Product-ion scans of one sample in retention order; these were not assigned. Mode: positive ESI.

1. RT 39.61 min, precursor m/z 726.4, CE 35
265.3 10
294.4 6
333.0 6
456.0 6
528.4 6
564.5 9
567.4 8
597.7 6
608.2 46
609.2 25
610.4 6
613.5 100
614.3 6
624.7 8
627.2 50
627.9 8
628.8 9
631.8 6
645.3 7
685.5 16
689.4 8
708.0 42

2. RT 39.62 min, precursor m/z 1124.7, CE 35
863.5 3
994.6 8
995.6 6
1037.6 3
1038.7 4
1065.6 100
1066.6 78
1095.6 3
1096.6 3
1105.7 23
1106.6 20

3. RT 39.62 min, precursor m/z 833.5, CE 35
279.3 49
317.1 65
389.3 25
456.4 34
523.2 22
552.4 24
555.2 28
573.3 79
591.3 40
670.5 40
681.8 62
703.4 31
714.5 30
735.3 24
745.6 24
761.0 30
802.1 29
809.5 79
810.3 100
811.2 21
814.6 33
815.4 80

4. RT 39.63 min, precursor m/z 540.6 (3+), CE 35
164.3 21
169.1 25
183.2 24
193.2 21
212.4 46
253.1 30
288.2 21
294.4 27
311.3 38
405.7 27
457.0 17
466.4 27
471.8 30
484.6 16
487.4 25
494.3 66
500.0 100
506.2 38
514.3 33
523.3 53
736.5 77
1037.4 48

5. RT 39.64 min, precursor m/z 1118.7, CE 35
561.6 44
667.1 16
711.8 69
962.6 48
1008.7 50
1075.0 31
1098.8 100
1101.0 22

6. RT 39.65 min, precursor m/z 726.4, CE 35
333.4 4
346.5 4
371.4 5
409.2 6
415.3 7
469.4 4
521.4 6
564.3 8
584.4 3
607.3 4
608.4 37
609.3 31
613.4 100
614.5 7
627.3 53
628.4 12
650.2 6
685.3 14
695.6 4
703.0 8
707.6 17
708.5 6

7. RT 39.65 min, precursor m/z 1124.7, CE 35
994.6 6
995.6 5
1037.7 3
1038.6 4
1065.7 77
1066.7 100
1095.6 3
1096.7 4
1105.7 16
1106.7 23

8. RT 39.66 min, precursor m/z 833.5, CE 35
275.0 16
565.1 17
573.4 100
576.7 14
591.4 14
611.0 26
642.6 17
654.7 19
670.5 51
707.2 14
735.4 16
753.5 16
759.8 25
772.7 17
789.2 20
793.0 21
809.3 64
810.0 60
811.5 22
814.9 29
815.7 42
817.6 25

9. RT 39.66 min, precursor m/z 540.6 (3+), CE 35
327.2 2
439.7 2
466.4 2
481.8 4
484.2 3
491.4 10
497.8 4
523.2 3
525.7 12
583.0 3
680.3 4
728.1 2
736.7 100

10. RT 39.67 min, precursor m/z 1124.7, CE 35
863.6 2
994.6 8
995.6 6
1037.6 3
1038.7 3
1065.7 100
1066.7 88
1095.7 3
1096.7 3
1105.7 22
1106.7 23

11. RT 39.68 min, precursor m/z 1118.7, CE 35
357.6 32
668.7 18
672.4 32
763.8 100
907.4 26
956.6 27
1022.0 39

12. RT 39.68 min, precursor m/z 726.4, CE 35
255.3 6
354.4 11
365.4 13
373.2 7
500.4 6
553.2 7
563.1 8
584.7 6
596.6 8
608.5 43
609.3 43
612.2 7
612.9 13
613.5 100
614.5 9
627.3 57
652.2 9
680.3 7
685.5 15
702.7 10
707.6 27
708.6 16

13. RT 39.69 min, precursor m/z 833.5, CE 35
277.4 14
317.3 33
523.2 24
537.4 21
548.7 18
555.4 15
573.3 77
595.7 16
617.3 14
642.5 16
670.6 23
671.3 13
702.1 31
715.1 17
735.2 40
746.6 16
781.4 17
809.4 60
810.1 85
811.0 23
815.3 100
815.9 13

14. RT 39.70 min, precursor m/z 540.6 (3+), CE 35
327.2 100
341.2 14
356.3 13
421.3 18
426.6 11
430.4 23
436.4 11
438.2 25
449.3 43
457.9 13
467.5 12
469.5 13
472.3 13
480.4 14
489.1 18
494.3 26
502.2 27
507.0 9
523.2 13
531.7 29
642.5 16
658.2 19

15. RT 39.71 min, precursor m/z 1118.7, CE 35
357.4 23
663.4 52
777.3 73
862.4 27
878.2 40
1091.7 37
1100.9 100

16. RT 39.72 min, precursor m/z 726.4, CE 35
219.9 9
343.4 11
346.5 16
486.5 7
520.6 5
568.4 20
584.5 7
595.9 5
597.5 9
604.3 13
608.3 57
609.5 26
612.7 57
613.4 100
614.4 27
627.5 96
628.9 12
678.5 12
685.2 17
697.2 10
707.2 16
708.7 27

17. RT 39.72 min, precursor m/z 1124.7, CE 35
863.6 2
994.6 7
995.7 7
1037.7 4
1038.7 3
1065.7 92
1066.6 100
1095.7 3
1096.6 4
1105.6 19
1106.6 28

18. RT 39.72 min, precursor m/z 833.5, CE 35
317.3 54
469.1 17
521.2 16
544.3 17
573.5 100
670.8 22
671.7 20
680.8 27
694.3 35
696.6 23
703.5 38
715.3 49
720.3 30
734.4 24
754.3 32
759.1 49
775.4 35
809.6 51
810.5 25
811.4 34
814.6 35
815.7 69

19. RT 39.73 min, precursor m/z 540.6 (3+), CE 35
157.2 21
257.9 40
270.4 22
305.1 25
316.4 22
360.6 37
379.3 32
402.2 35
417.3 27
420.0 56
437.1 34
439.4 36
441.3 23
472.0 37
481.1 38
482.6 64
485.7 41
495.1 24
522.6 100
523.5 82
736.5 44
1065.3 48

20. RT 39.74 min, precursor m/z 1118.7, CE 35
346.5 31
484.2 37
680.1 39
910.8 50
956.6 100
1077.7 41
1090.7 82
1091.9 49
1100.6 37

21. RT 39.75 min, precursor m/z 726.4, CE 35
257.3 5
293.3 5
369.3 5
371.3 6
415.0 6
445.0 10
465.7 7
517.6 10
545.4 5
584.7 4
585.3 21
608.3 41
609.4 35
613.4 100
614.2 22
627.7 87
667.4 6
679.4 6
685.4 11
707.4 39
708.6 13
710.2 7

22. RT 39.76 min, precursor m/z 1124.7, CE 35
863.6 3
994.6 8
995.6 6
1037.7 3
1038.7 3
1065.7 100
1066.6 85
1095.6 3
1096.7 3
1105.7 25
1106.7 21

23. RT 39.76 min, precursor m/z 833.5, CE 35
309.3 13
317.4 11
521.0 27
523.3 21
540.6 32
550.1 11
558.7 20
573.4 100
583.5 17
642.3 14
671.3 16
675.6 14
735.5 24
758.6 11
801.5 11
808.6 17
809.5 60
810.6 29
811.9 18
814.4 23
815.4 38
816.9 32

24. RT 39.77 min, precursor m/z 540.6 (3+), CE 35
220.3 19
235.2 50
242.3 89
308.2 60
311.3 33
312.1 35
327.3 66
342.5 22
378.0 59
441.2 56
453.0 19
455.1 18
457.0 31
471.8 38
480.9 65
490.6 64
496.4 38
513.6 15
522.3 75
523.3 51
532.0 100
627.0 24

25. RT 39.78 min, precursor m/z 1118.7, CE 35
500.2 85
664.7 16
681.5 15
879.5 41
1008.4 16
1060.6 39
1100.6 100

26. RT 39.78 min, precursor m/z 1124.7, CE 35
863.5 2
994.5 8
995.7 7
1037.6 4
1038.6 3
1065.7 100
1066.6 86
1095.6 3
1096.8 3
1105.7 21
1106.7 25

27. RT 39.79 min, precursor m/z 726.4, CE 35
257.3 7
415.5 9
427.3 7
445.1 14
469.3 7
544.5 7
571.5 7
596.6 13
608.2 27
609.3 46
613.3 100
614.3 16
625.3 11
627.5 42
628.3 13
629.0 7
680.0 7
685.3 14
707.2 14
708.1 13
708.8 8
711.7 8

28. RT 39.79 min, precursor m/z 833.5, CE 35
317.4 24
520.7 14
523.4 10
554.0 20
573.4 100
670.3 11
688.3 16
705.0 16
743.3 10
745.8 13
751.7 12
759.2 9
771.0 10
797.3 15
798.3 11
808.8 20
809.6 18
810.5 24
811.4 32
814.3 23
815.6 24
820.0 10

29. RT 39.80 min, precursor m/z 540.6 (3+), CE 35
275.4 5
378.9 2
443.4 2
448.4 2
456.2 5
482.8 3
484.2 6
489.9 5
498.0 2
523.8 6
525.7 5
529.4 4
533.9 7
566.2 3
574.3 3
680.4 6
736.8 100
796.6 3
1066.5 3

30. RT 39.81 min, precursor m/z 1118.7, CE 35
652.6 48
665.1 28
909.4 30
1082.0 34
1100.7 100

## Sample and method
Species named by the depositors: Brassica oleracea var. capitata
Mass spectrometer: LTQ-FT (Thermo Fisher Scientific)
Run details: tissue: leaf; organism: Brassica oleracea var. capitata; cultivar: YR Seisyun; treatment: 0t compost
Data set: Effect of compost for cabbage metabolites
